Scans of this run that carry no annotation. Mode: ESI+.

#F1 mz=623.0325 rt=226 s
strong (>30%): 477.9897 540.0063 623.0319
medium (5-30%): 393.9704 413.9784 415.9730 455.9873 475.9936 541.0092 558.0165

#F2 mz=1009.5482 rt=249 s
strong (>30%): 462.2669 480.2772
medium (5-30%): 337.2515 463.2697 464.2689 476.2466 477.2491 481.2810 494.2556 498.2889

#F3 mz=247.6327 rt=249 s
strong (>30%): 126.0217
medium (5-30%): 119.0837 128.0626 133.1023 155.0846 173.0961 181.1022 197.1345 209.1330 227.1380

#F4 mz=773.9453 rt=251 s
strong (>30%): 462.2664 480.2774
medium (5-30%): 337.2523 463.2701 464.2677 481.2803 498.2876 499.2908 516.2985
weak (<5%): 338.2556

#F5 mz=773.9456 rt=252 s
strong (>30%): 462.2673 463.2700 480.2777 498.2887
medium (5-30%): 337.2525 464.2699 481.2819 482.2808 499.2910 516.2982

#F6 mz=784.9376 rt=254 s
strong (>30%): 462.2675 480.2780 516.2994 538.2795 539.2834
medium (5-30%): 337.2536 463.2729 481.2784 498.2900 520.2691

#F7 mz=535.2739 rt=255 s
strong (>30%): 148.0038 337.2527 462.2661 463.2706 484.2493 502.2601 520.2686
medium (5-30%): 319.2416 395.2549 480.2766

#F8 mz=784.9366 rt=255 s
strong (>30%): 462.2663 480.2767 538.2792
medium (5-30%): 337.2536 463.2707 481.2808 498.2885 516.3000 520.2700 539.2869

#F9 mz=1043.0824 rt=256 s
strong (>30%): 498.2862 516.2986 538.2802
medium (5-30%): 462.2704 480.2780 517.3025 539.2836 540.2816 1031.5968 1032.5918

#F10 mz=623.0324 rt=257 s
strong (>30%): 477.9893 540.0063 623.0325
medium (5-30%): 393.9705 413.9765 415.9729 455.9874 475.9937 541.0076 558.0162

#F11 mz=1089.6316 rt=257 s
strong (>30%): 462.2661 480.2783 498.2909 502.2972 516.2988 517.3021 520.3076 538.3164 556.3301 574.3427

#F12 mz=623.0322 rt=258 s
strong (>30%): 477.9896 540.0063 558.0161 623.0323
medium (5-30%): 393.9703 413.9753 415.9738 455.9874 475.9947 541.0075

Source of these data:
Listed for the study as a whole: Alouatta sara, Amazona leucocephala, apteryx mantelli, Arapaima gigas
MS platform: maXis
Sample: method: Kinetex Polar C18, qTOF maXis, positive mode; extract: methanol, 6x diluted
Title: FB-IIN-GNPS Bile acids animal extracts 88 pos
